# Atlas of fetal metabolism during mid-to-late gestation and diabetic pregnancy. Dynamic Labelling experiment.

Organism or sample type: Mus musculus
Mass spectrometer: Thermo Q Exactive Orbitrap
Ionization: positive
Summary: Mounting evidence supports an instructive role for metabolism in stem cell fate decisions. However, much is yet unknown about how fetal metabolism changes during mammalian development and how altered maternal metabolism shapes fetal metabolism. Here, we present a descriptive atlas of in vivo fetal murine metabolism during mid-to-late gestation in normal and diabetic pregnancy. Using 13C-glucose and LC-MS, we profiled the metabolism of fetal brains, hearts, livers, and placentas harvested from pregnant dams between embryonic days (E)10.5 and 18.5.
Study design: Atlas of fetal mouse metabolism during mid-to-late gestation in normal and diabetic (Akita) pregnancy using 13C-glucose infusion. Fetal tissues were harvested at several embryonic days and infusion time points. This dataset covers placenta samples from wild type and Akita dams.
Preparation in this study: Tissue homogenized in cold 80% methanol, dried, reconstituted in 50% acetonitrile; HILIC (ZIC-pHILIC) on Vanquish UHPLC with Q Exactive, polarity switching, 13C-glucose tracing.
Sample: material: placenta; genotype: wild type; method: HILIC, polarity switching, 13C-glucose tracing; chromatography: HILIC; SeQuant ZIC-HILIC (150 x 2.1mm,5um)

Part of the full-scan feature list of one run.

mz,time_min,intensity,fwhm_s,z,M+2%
618.072,9.07,3.8e4,21,-,-
471.057,9.07,3.2e4,17,-,-
617.821,9.07,3.2e4,21,2,-
445.163,9.07,3.0e4,34,1,-
102.128,9.07,2.6e4,27,-,-
706.080,9.07,2.6e4,21,-,-
618.197,9.07,2.6e4,21,-,-
706.224,9.07,2.0e4,24,-,-
483.013,9.07,1.7e4,14,-,-
134.045,9.07,1.5e4,17,-,-
706.367,9.07,1.5e4,21,-,-
492.239,9.07,1.4e4,14,-,-
617.696,9.07,1.3e4,14,-,-
116.107,9.07,1.3e4,24,-,-
595.062,9.07,1.2e4,24,-,-
493.040,9.07,1.1e4,14,-,-
706.510,9.07,1.0e4,14,-,-
618.449,9.07,9.5e3,21,-,-
988.310,9.07,9.1e3,17,-,-
823.593,9.07,8.6e3,14,-,-
232.040,9.07,6.7e3,68,-,-
461.137,9.07,5.5e3,27,-,-
289.161,9.12,2.6e4,17,-,-
538.082,9.12,1.5e4,14,-,-
705.937,9.12,1.4e4,21,-,-
284.888,9.12,1.4e4,51,-,-
306.870,9.12,7.1e3,58,-,-
152.056,9.19,6.7e4,17,-,-
386.046,9.19,4.5e4,17,-,-
103.123,9.19,2.5e4,21,-,-
408.028,9.19,1.7e4,14,-,-
265.055,9.19,9.4e3,35,-,-
175.082,9.24,7.6e4,14,-,-
225.015,9.24,6.7e4,17,1,-
305.000,9.24,4.4e4,17,1,-
243.073,9.24,3.9e4,31,-,-
207.005,9.24,3.4e4,17,-,-
128.042,9.24,1.9e4,14,-,-
286.028,9.24,1.6e4,14,-,-
133.059,9.24,1.6e4,14,-,-
140.010,9.24,1.4e4,14,-,-
228.025,9.24,1.4e4,14,-,-
145.097,9.24,1.3e4,52,-,-
129.046,9.24,1.2e4,14,-,-
424.958,9.24,1.2e4,14,-,-
326.982,9.24,1.2e4,14,-,-
278.063,9.24,1.1e4,17,-,-
146.165,9.24,1.1e4,65,-,-
122.096,9.24,1.1e4,347,-,-
298.992,9.24,1.0e4,14,-,-
308.010,9.24,7.2e3,14,-,-
596.184,9.30,2.5e4,20,-,-
681.353,9.30,2.2e4,21,-,-
596.059,9.30,2.0e4,17,-,-
681.497,9.30,1.4e4,21,-,-
790.569,9.30,7.9e3,48,-,-
952.892,9.30,7.4e3,24,-,-
140.070,9.30,3.9e3,24,-,-
332.184,9.30,3.7e3,28,-,-
101.071,9.30,3.5e3,24,-,-
551.965,9.36,7.9e4,17,1,-
309.165,9.36,6.7e4,14,1,-
337.171,9.36,4.3e4,17,-,-
212.105,9.36,4.1e4,27,-,-
681.067,9.36,3.5e4,20,-,-
573.947,9.36,3.0e4,17,-,-
126.091,9.36,2.4e4,55,-,-
595.931,9.36,2.3e4,21,2,-
681.211,9.36,2.2e4,20,-,-
291.154,9.36,2.0e4,14,-,-
680.923,9.36,2.0e4,20,-,-
596.310,9.36,1.6e4,20,-,-
794.410,9.36,1.5e4,20,-,-
143.118,9.36,1.5e4,24,-,-
545.957,9.36,1.2e4,14,-,-
681.640,9.36,1.1e4,17,-,-
794.744,9.36,1.0e4,28,-,-
953.092,9.36,1.0e4,28,-,-
680.780,9.36,1.0e4,24,-,-
953.291,9.36,9.0e3,28,-,-
567.939,9.36,6.8e3,14,-,-
595.808,9.36,6.1e3,28,-,-
193.002,9.36,4.8e3,42,-,-
290.145,9.42,4.2e4,14,-,-
667.227,9.42,3.5e4,24,1,-
426.990,9.42,2.8e4,17,-,-
448.972,9.42,1.7e4,14,-,-
794.243,9.42,1.4e4,24,3,-
671.923,9.42,1.3e4,17,-,-
342.138,9.42,6.6e3,17,-,-
333.057,9.42,6.1e3,17,-,-
140.107,9.42,5.9e3,75,-,-
137.065,9.42,5.2e3,82,-,-
209.060,9.42,5.0e3,65,-,-
127.087,9.42,4.7e3,82,-,-
135.080,9.42,4.6e3,35,-,-
242.157,9.42,4.5e3,24,-,-
146.925,9.42,4.1e3,45,-,-
211.067,9.42,4.0e3,42,-,-
684.253,9.47,7.9e4,24,1,9
487.164,9.47,1.4e4,21,-,-
220.925,9.47,1.3e4,72,-,-
160.901,9.47,6.4e3,58,-,-
790.876,9.47,5.9e3,42,-,-
710.362,9.53,7.2e4,17,-,-
621.442,9.53,6.3e4,17,-,-
621.317,9.53,6.3e4,24,-,-
828.422,9.53,5.0e4,21,-,-
621.567,9.53,5.0e4,21,-,-
621.191,9.53,4.9e4,21,2,-
993.705,9.53,4.6e4,17,-,-
827.920,9.53,4.4e4,24,3,-
709.646,9.53,4.2e4,21,1,-
276.155,9.53,3.9e4,21,-,-
993.504,9.53,3.9e4,21,-,-
993.905,9.53,3.2e4,17,-,-
993.303,9.53,3.2e4,17,1,-
192.050,9.53,3.1e4,17,-,-
325.112,9.53,2.9e4,24,-,-
304.161,9.53,2.6e4,14,-,-
621.066,9.53,2.1e4,17,-,-
649.216,9.53,1.8e4,21,-,-
621.818,9.53,1.8e4,24,-,-
993.104,9.53,1.5e4,21,-,-
828.755,9.53,1.5e4,27,-,-
242.878,9.53,8.8e3,58,-,-
711.190,9.53,8.6e3,21,-,-
234.072,9.53,8.0e3,21,-,-
809.167,9.53,7.5e3,21,-,-
828.087,9.59,6.8e4,24,-,-
144.927,9.59,5.3e4,65,-,-
744.080,9.59,5.2e4,14,-,-
186.912,9.59,4.5e4,58,-,-
710.505,9.59,3.9e4,21,-,-
234.917,9.59,2.9e4,31,-,-
226.904,9.59,2.2e4,55,-,-
994.105,9.59,2.0e4,21,-,-
168.946,9.59,1.8e4,41,-,-
827.753,9.59,1.7e4,21,-,-
242.907,9.59,8.9e3,58,-,-
621.944,9.59,8.9e3,14,-,-
204.922,9.59,7.0e3,48,-,-
340.882,9.59,6.4e3,48,-,-
252.025,9.59,5.1e3,17,-,-
296.051,9.59,4.9e3,28,-,-
89.071,9.59,4.8e3,78,-,-
115.964,9.59,4.4e3,35,-,-
264.889,9.59,4.1e3,14,-,-
274.910,9.65,1.7e4,24,-,-
156.948,9.65,1.5e4,14,-,-
266.896,9.65,1.1e4,45,-,-
166.975,9.65,1.1e4,24,-,-
161.128,9.65,9.2e3,27,-,-
250.891,9.65,7.9e3,55,-,-
196.941,9.65,7.6e3,14,-,-
461.138,9.65,5.6e3,14,-,-
260.196,9.70,5.4e4,21,-,-
404.024,9.70,4.4e4,17,-,-
230.964,9.70,3.9e4,17,-,-
221.149,9.70,2.7e4,21,-,-
252.945,9.70,2.0e4,14,-,-
140.994,9.76,5.7e4,20,-,-
208.982,9.76,5.5e4,20,-,-
98.984,9.76,3.9e4,20,-,-
327.079,9.76,2.3e4,13,-,-
190.010,9.76,2.1e4,20,-,-
143.001,9.76,1.5e4,20,-,-
211.992,9.76,1.3e4,16,-,-
181.122,9.76,4.8e3,45,-,-
158.096,9.76,4.7e3,44,-,-
444.030,9.82,6.9e4,17,-,-
679.103,9.82,2.7e4,17,1,-
338.341,9.82,2.7e4,357,-,-
148.060,9.82,2.6e4,41,-,-
892.288,9.82,1.5e4,30,-,-
466.012,9.82,1.3e4,17,-,-
856.533,9.82,1.2e4,27,-,-
790.801,9.82,1.0e4,51,-,-
230.095,9.82,8.4e3,13,-,-
234.184,9.82,7.8e3,769,-,-
283.174,9.82,6.5e3,95,-,-
180.101,9.82,6.4e3,37,-,-
187.107,9.82,6.0e3,112,-,-
143.081,9.82,5.8e3,181,-,-
203.183,9.82,5.6e3,262,-,-
870.305,9.82,5.5e3,30,-,-
129.091,9.82,4.7e3,265,-,-
755.088,9.87,7.6e4,17,1,18
657.121,9.87,7.4e4,17,1,-
484.115,9.87,7.0e4,13,-,-
130.050,9.87,7.0e4,13,-,-
188.175,9.87,6.3e4,262,1,10
213.094,9.87,5.5e4,17,-,-
669.077,9.87,5.4e4,17,1,46
159.113,9.87,5.2e4,27,1,-
651.114,9.87,4.7e4,13,-,-
190.050,9.87,4.5e4,912,1,-
590.088,9.87,3.7e4,17,-,-
194.117,9.87,3.5e4,122,-,-
70.570,9.87,3.2e4,13,-,-
248.076,9.87,3.2e4,13,-,-
275.567,9.87,2.9e4,13,-,-
190.107,9.87,2.8e4,122,-,-
484.275,9.87,2.6e4,13,-,-
777.070,9.87,2.6e4,13,-,-
875.038,9.87,2.4e4,13,-,-
279.093,9.87,2.2e4,680,-,-
154.086,9.87,2.1e4,20,-,-
146.980,9.87,2.0e4,230,-,-
309.165,9.87,1.6e4,23,-,-
348.069,9.87,1.5e4,20,-,-
315.079,9.87,1.3e4,13,-,-
790.647,9.87,1.3e4,51,-,-
158.081,9.87,1.3e4,79,-,-
258.109,9.87,1.2e4,20,-,-
153.102,9.87,1.1e4,17,-,-
228.123,9.87,9.7e3,23,-,-
222.112,9.87,9.6e3,948,-,-
290.268,9.87,9.6e3,409,-,-
799.051,9.87,9.4e3,13,-,-
147.080,9.87,9.2e3,30,-,-
220.132,9.87,7.5e3,543,-,-
162.122,9.87,7.4e3,20,-,-
136.075,9.87,6.8e3,243,-,-
227.200,9.87,6.0e3,23,-,-
94.065,9.87,5.8e3,119,-,-
197.153,9.87,5.6e3,108,-,-
240.170,9.87,5.6e3,23,-,-
401.246,9.87,5.5e3,129,-,-
388.253,9.87,5.5e3,23,-,-
556.137,9.92,4.7e4,13,-,-
136.021,9.92,4.6e4,536,-,-
400.144,9.92,4.3e4,13,-,-
142.086,9.92,3.6e4,30,-,-
212.081,9.92,3.4e4,54,-,-
846.306,9.92,3.2e4,20,1,-
134.045,9.92,2.9e4,13,-,-
262.050,9.92,2.6e4,13,-,-
313.063,9.92,2.6e4,13,-,-
168.069,9.92,2.4e4,132,-,-
829.279,9.92,2.3e4,20,-,-
228.195,9.92,2.0e4,690,-,-
562.196,9.92,1.9e4,13,-,-
423.181,9.92,1.7e4,20,-,-
354.025,9.92,1.7e4,27,-,-
183.965,9.92,1.6e4,17,-,-
278.861,9.92,9.1e3,13,-,-
157.097,9.92,9.1e3,344,-,-
258.279,9.92,8.7e3,27,-,-
226.107,9.92,7.1e3,165,-,-
256.263,9.92,6.8e3,146,-,-
198.123,9.92,6.4e3,44,-,-
225.123,9.92,5.7e3,30,-,-
113.119,9.92,5.0e3,112,-,-
262.887,9.98,6.3e4,17,-,-
284.869,9.98,4.2e4,17,-,-
263.087,9.98,3.1e4,13,-,-
130.086,9.98,2.8e4,30,-,-
851.261,9.98,2.6e4,23,1,-
382.836,9.98,2.0e4,10,-,-
180.894,9.98,1.7e4,27,-,-
386.230,9.98,1.5e4,13,-,-
306.851,9.98,1.5e4,10,-,-
245.076,9.98,1.3e4,20,-,-
158.912,9.98,1.3e4,17,-,-
473.974,9.98,1.0e4,17,-,-
220.886,9.98,8.2e3,23,-,-
130.123,9.98,8.1e3,33,-,-
112.076,9.98,7.2e3,30,-,-
80.050,9.98,6.2e3,683,-,-
355.018,10.03,6.4e4,13,-,-
204.913,10.03,3.5e4,17,-,-
270.884,10.03,1.3e4,13,-,-
284.878,10.03,1.3e4,30,-,-
227.115,10.09,1.7e4,20,-,-
160.967,10.09,5.2e3,55,-,-
142.948,10.15,5.6e4,17,-,-
186.912,10.15,5.5e4,38,-,-
249.071,10.15,1.2e4,13,-,-
180.904,10.15,1.2e4,38,-,-
354.035,10.15,9.0e3,229,-,-
202.885,10.15,8.1e3,34,-,-
262.906,10.15,7.9e3,31,-,-
306.870,10.15,6.1e3,27,-,-
184.920,10.15,6.0e3,34,-,-
112.118,10.15,5.4e3,31,-,-
317.996,10.15,4.6e3,27,-,-
376.016,10.15,4.2e3,27,-,-
856.450,10.15,4.0e3,27,-,-
137.065,10.15,3.9e3,68,-,-
357.988,10.15,3.6e3,27,-,-
282.870,10.15,3.6e3,14,-,-
328.852,10.15,3.2e3,27,-,-
144.927,10.20,7.2e4,45,-,-
274.909,10.20,3.4e4,34,-,-
226.904,10.20,3.1e4,38,-,-
266.896,10.20,1.5e4,34,-,-
124.937,10.20,9.1e3,34,-,-
207.972,10.20,8.9e3,38,-,-
242.878,10.20,8.8e3,34,-,-
290.883,10.20,8.2e3,34,-,-
212.953,10.20,6.9e3,14,-,-
204.922,10.20,6.6e3,48,-,-
264.889,10.20,6.1e3,31,-,-
380.873,10.20,6.0e3,31,-,-
146.925,10.20,5.4e3,166,-,-
160.901,10.20,4.7e3,34,-,-
356.855,10.20,3.7e3,27,-,-
202.068,10.20,3.3e3,75,-,-
115.123,10.20,3.2e3,24,-,-
130.958,10.20,2.9e3,20,-,-
112.116,10.26,1.6e4,192,-,-
338.029,10.26,1.4e4,14,-,-
284.888,10.26,7.3e3,34,-,-
247.964,10.26,4.2e3,27,-,-
246.921,10.26,3.5e3,31,-,-
346.880,10.26,3.4e3,31,-,-
153.066,10.26,2.8e3,17,-,-
228.006,10.26,2.7e3,24,-,-
112.076,10.32,6.1e3,31,-,-
112.118,10.32,5.8e3,41,-,-
188.115,10.38,4.2e4,14,-,-
628.064,10.38,3.9e4,14,1,24
445.163,10.38,2.7e4,34,1,-
650.046,10.38,2.6e4,14,1,-
375.223,10.38,2.4e4,14,-,-
609.093,10.38,2.2e4,14,1,-
612.103,10.38,2.1e4,14,-,-
152.056,10.38,1.6e4,18,-,-
672.027,10.38,1.4e4,14,-,-
631.074,10.38,1.0e4,14,-,-
634.084,10.38,8.0e3,14,-,-
421.172,10.38,6.2e3,126,-,-
234.064,10.38,5.7e3,21,-,-
232.040,10.38,4.9e3,58,-,-
242.157,10.38,4.5e3,159,-,-
791.032,10.38,4.5e3,28,-,-
92.071,10.38,3.4e3,20,-,-
140.959,10.38,3.4e3,21,-,-
124.087,10.38,3.3e3,85,-,-
87.044,10.38,3.1e3,163,-,-
177.127,10.38,2.7e3,20,-,-
88.022,10.38,2.6e3,28,-,-
466.012,10.43,3.5e4,18,-,-
102.128,10.43,2.5e4,31,-,-
487.995,10.43,1.8e4,14,-,-
112.108,10.43,1.2e4,61,-,-
509.976,10.43,1.0e4,14,-,-
128.082,10.43,3.5e3,38,-,-
461.137,10.43,3.1e3,27,-,-
125.082,10.43,2.9e3,31,-,-
152.070,10.43,2.8e3,31,-,-
213.184,10.43,2.8e3,21,-,-
93.070,10.43,2.7e3,31,-,-
279.100,10.43,2.5e3,34,-,-
506.956,10.49,3.5e4,14,-,-
502.001,10.49,2.4e4,14,-,-
528.938,10.49,2.3e4,14,-,-
550.920,10.49,1.7e4,14,-,-
572.902,10.49,7.3e3,14,-,-
406.201,10.49,5.0e3,159,-,-
292.875,10.49,4.4e3,31,-,-
304.899,10.49,3.0e3,24,-,-
173.103,10.55,4.0e3,17,-,-
87.056,10.55,3.8e3,229,-,-
97.040,10.55,3.2e3,34,-,-
112.108,10.61,1.4e4,88,-,-
165.091,10.61,3.3e3,45,-,-
81.045,10.61,2.9e3,65,-,-
268.103,10.61,2.7e3,72,-,-
205.129,10.66,4.9e4,17,-,-
213.094,10.66,2.4e4,105,-,-
154.969,10.66,2.1e4,17,-,-
260.986,10.66,1.8e4,17,-,-
537.097,10.66,1.4e4,13,-,-
320.954,10.66,8.4e3,17,-,-
135.080,10.66,4.3e3,206,-,-
386.925,10.66,4.1e3,13,-,-
252.144,10.66,3.5e3,24,-,-
237.076,10.66,2.9e3,21,-,-
218.026,10.72,6.4e4,13,-,-
238.001,10.72,6.3e4,17,-,-
239.004,10.72,6.2e4,17,-,-
258.979,10.72,6.0e4,17,-,-
193.094,10.72,5.9e4,68,1,-
483.990,10.72,4.1e4,13,-,-
280.961,10.72,2.5e4,17,1,-
219.029,10.72,2.4e4,13,-,-
259.983,10.72,2.3e4,17,-,-
230.990,10.72,2.1e4,13,-,-
252.971,10.72,1.9e4,13,-,-
240.008,10.72,1.8e4,13,-,-
210.061,10.72,1.6e4,13,-,-
289.980,10.72,1.5e4,13,-,-
147.029,10.72,1.2e4,13,-,-
308.090,10.72,1.0e4,17,-,-
282.968,10.72,1.0e4,13,-,-
356.956,10.72,8.9e3,13,-,-
234.089,10.72,8.1e3,51,-,-
378.938,10.72,7.3e3,17,-,-
